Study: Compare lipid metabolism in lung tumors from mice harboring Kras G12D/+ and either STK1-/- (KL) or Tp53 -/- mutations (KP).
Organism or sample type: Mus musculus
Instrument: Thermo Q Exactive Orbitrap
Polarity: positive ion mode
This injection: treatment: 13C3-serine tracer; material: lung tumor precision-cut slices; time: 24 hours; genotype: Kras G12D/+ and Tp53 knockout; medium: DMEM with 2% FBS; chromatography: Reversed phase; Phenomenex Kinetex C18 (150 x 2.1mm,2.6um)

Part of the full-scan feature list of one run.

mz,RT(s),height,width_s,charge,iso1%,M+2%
904.743,882,1.6e6,17,-,-,-
720.665,882,1.4e6,17,-,-,-
937.841,882,1.1e6,18,-,-,-
892.677,882,1.2e6,10,-,-,-
826.634,882,8.3e5,8,-,-,-
861.730,883,1.3e6,17,1,71,-
931.772,883,1.2e6,18,1,68,-
904.775,883,1.1e6,14,-,-,-
992.761,883,1.0e6,7,-,-,-
1007.882,883,7.6e5,29,-,-,-
1004.864,883,4.4e6,24,-,-,-
990.754,883,3.2e6,12,-,-,-
936.838,883,1.7e6,19,-,-,-
832.678,883,1.4e6,9,1,56,24
959.802,883,6.5e5,17,-,-,-
1504.407,883,6.4e5,14,-,-,-
662.644,884,6.8e6,7,1,56,17
644.633,884,5.7e6,6,1,43,13
1464.991,884,7.1e5,6,-,-,-
906.790,884,4.1e6,22,-,-,-
1499.410,884,2.2e6,14,-,-,-
1501.409,884,1.9e6,14,1,70,-
1011.916,884,1.2e6,40,-,-,-
915.820,884,7.7e5,44,-,-,-
876.661,884,7.6e5,21,-,-,-
1447.964,884,6.5e5,7,-,-,-
939.856,885,1.2e6,25,-,-,-
622.577,885,9.9e5,12,-,-,-
786.636,885,1.1e6,8,-,-,-
721.668,885,7.8e5,21,-,-,-
1465.993,885,7.1e5,6,-,-,-
916.738,886,6.8e6,28,-,-,-
852.743,886,5.0e6,15,-,-,-
666.603,886,3.2e6,13,1,45,-
907.793,886,3.1e6,20,-,-,-
1419.930,886,1.3e6,7,1,75,-
865.779,886,1.2e6,19,-,-,-
1009.890,886,9.7e5,47,-,-,-
1631.488,886,7.3e5,3,-,-,-
1500.409,886,2.2e6,16,-,-,-
573.487,886,1.9e6,8,-,-,-
938.853,886,1.5e6,42,-,-,-
1498.410,886,1.3e6,15,-,-,-
905.778,886,8.4e5,12,-,-,-
966.884,886,6.7e5,23,-,-,-
1414.974,887,3.1e6,9,1,100,41
1683.530,887,1.2e6,14,1,53,-
778.728,887,7.3e5,16,-,-,-
947.879,888,2.2e6,21,1,70,-
1397.948,888,2.2e6,8,1,107,45
704.581,888,1.5e6,7,1,47,-
846.755,888,1.4e6,18,-,-,-
816.649,888,1.2e6,8,1,55,-
811.795,888,1.1e6,24,-,-,-
955.772,888,8.0e5,24,-,-,-
843.683,888,4.7e6,18,-,-,-
976.832,888,4.3e6,31,1,60,-
881.756,888,3.7e6,27,1,60,-
853.747,888,3.1e6,14,-,-,-
523.472,888,2.4e6,18,-,-,-
877.725,888,1.6e6,17,-,-,-
878.729,888,1.5e6,11,-,-,-
805.728,888,8.9e5,12,-,-,-
894.812,888,8.2e5,17,-,-,-
837.772,888,7.0e5,12,-,-,-
608.569,889,1.0e6,19,-,-,-
547.472,889,8.9e5,9,-,-,-
1686.478,889,7.6e5,19,1,100,79
1627.475,890,6.5e6,13,1,123,65
852.765,890,3.9e6,16,1,59,-
1632.430,890,2.3e6,15,-,-,-
1634.437,890,1.7e6,13,-,-,-
1681.522,890,1.5e6,13,1,105,-
1503.408,890,9.2e5,12,-,-,-
648.592,890,4.8e6,6,1,55,-
550.491,890,3.8e6,17,1,12,-
806.569,890,7.9e5,52,-,-,-
867.783,890,7.2e5,17,-,-,-
827.769,890,6.6e5,18,-,-,-
624.592,891,3.9e6,8,1,51,-
875.779,891,1.8e6,18,-,-,-
589.555,891,1.6e6,7,1,41,-
914.816,891,1.3e6,44,-,-,-
524.475,891,8.9e5,18,-,-,-
1633.433,891,2.9e6,15,-,-,-
828.683,891,2.2e6,12,1,51,-
864.775,891,1.9e6,19,-,-,-
657.581,891,8.8e5,9,-,-,-
678.665,892,6.5e6,6,1,41,6
607.566,892,2.2e6,19,-,-,-
836.770,892,1.2e6,15,-,-,-
1489.995,892,7.1e5,8,-,-,-
787.604,892,6.4e5,9,-,-,-
1635.440,892,7.4e5,11,-,-,-
680.582,893,3.0e6,6,1,50,15
1077.920,893,6.5e5,20,-,-,-
824.726,893,4.8e6,6,1,36,-
941.741,893,4.7e6,12,-,-,-
866.779,893,1.3e6,14,-,-,-
984.275,893,6.6e5,3,-,-,-
552.506,894,2.8e6,23,-,-,-
878.685,894,1.0e6,5,1,46,-
1702.432,894,6.9e5,4,1,106,106
551.539,894,6.2e5,6,-,-,-
980.278,894,2.5e6,6,1,85,98
1707.449,894,1.5e6,14,-,-,-
1703.498,894,1.3e6,16,1,51,-
854.772,894,8.0e5,3,-,-,-
906.811,894,7.4e5,12,-,-,-
660.665,895,3.3e6,7,1,48,24
821.664,895,1.1e6,12,-,-,-
805.688,895,8.6e5,10,-,-,-
1668.435,895,8.6e5,6,-,-,-
925.795,895,2.0e6,17,-,-,-
858.693,895,1.5e6,15,1,63,-
983.277,895,1.0e6,6,-,-,-
940.738,896,6.7e6,13,-,-,-
928.774,896,2.1e6,17,1,69,34
942.744,896,1.7e6,8,-,-,-
891.727,896,1.2e6,10,-,-,-
679.680,896,8.2e5,4,-,-,-
518.368,896,7.1e5,12,-,-,-
553.510,896,6.9e5,13,-,-,-
1008.887,896,6.4e5,10,-,-,-
810.791,896,1.7e6,24,-,-,-
804.684,896,1.4e6,10,-,-,-
801.684,896,8.2e5,10,-,-,-
946.725,897,1.4e6,8,-,-,-
890.724,897,2.1e6,11,-,-,-
1708.453,897,1.0e6,16,-,-,-
869.733,897,9.3e5,14,-,-,-
866.743,897,8.9e5,5,-,-,-
918.847,897,6.2e5,14,-,-,-
551.503,898,6.7e6,27,-,-,-
938.791,898,2.6e6,13,-,-,-
692.618,898,1.5e6,7,-,-,-
624.506,898,1.1e6,19,-,-,-
917.698,899,7.3e6,19,-,-,-
905.756,899,2.9e6,21,-,-,-
1075.913,899,1.9e6,23,1,95,-
1701.491,899,1.9e6,13,1,118,-
1706.446,899,1.5e6,11,-,-,-
998.816,899,1.3e6,12,-,-,-
793.569,899,9.8e5,4,-,-,-
880.747,899,9.2e5,16,-,-,-
907.763,899,6.3e5,26,-,-,-
1755.538,899,6.3e5,13,-,-,-
830.699,899,2.8e6,10,1,60,25
1446.949,899,2.3e6,6,1,55,-
947.729,899,8.8e5,8,-,-,-
806.688,899,8.6e5,7,-,-,-
712.681,899,6.6e5,15,-,-,-
762.600,899,6.3e5,12,1,77,-
693.622,900,9.8e5,7,-,-,-
766.634,900,7.9e5,8,1,49,-
860.676,900,6.7e5,5,-,-,-
1033.823,900,6.5e5,7,-,-,-
573.487,900,5.1e6,8,1,36,10
903.810,900,3.8e6,24,-,-,-
674.607,900,1.2e6,6,1,60,-
1777.513,900,1.0e6,12,-,-,-
999.820,900,7.6e5,15,-,-,-
941.799,900,7.0e5,10,-,-,-
1423.964,901,7.0e6,8,1,80,42
832.734,901,2.8e6,8,-,-,-
1445.945,901,2.8e6,9,-,-,-
1448.962,901,8.1e5,9,-,-,-
601.509,901,7.0e5,5,-,-,-
908.768,901,6.9e5,16,1,78,-
1780.540,901,6.2e5,9,-,-,-
926.780,902,4.0e6,14,1,92,-
623.503,902,2.2e6,13,-,-,-
836.806,902,7.9e5,12,-,-,-
833.738,902,2.5e6,7,-,-,-
906.759,902,2.1e6,24,-,-,-
911.788,902,2.1e6,54,-,-,-
939.795,902,1.6e6,12,1,67,-
1776.510,902,1.4e6,10,-,-,-
641.654,902,1.4e6,7,1,30,-
1781.465,902,1.0e6,10,-,-,-
742.597,902,6.6e5,4,-,-,-
919.703,903,1.5e6,19,-,-,-
841.715,903,1.0e6,13,-,-,-
855.703,903,9.6e5,7,-,-,-
756.551,903,6.7e5,16,-,-,-
879.744,904,1.7e6,12,-,-,-
922.726,904,1.5e6,10,-,-,-
682.670,904,1.3e6,7,1,53,-
865.713,904,4.1e6,8,-,-,-
1775.507,904,1.5e6,7,-,-,-
1780.461,904,8.9e5,8,-,-,-
918.702,905,4.7e6,18,-,-,-
647.503,905,9.7e5,7,-,-,-
1497.980,905,9.2e5,3,-,-,-
1782.469,905,8.4e5,10,-,-,-
1515.007,905,1.2e6,7,1,115,-
666.666,905,6.6e5,7,-,-,-
854.699,906,1.6e6,6,-,-,-
923.730,906,8.4e5,10,-,-,-
664.659,907,1.1e6,5,1,66,-
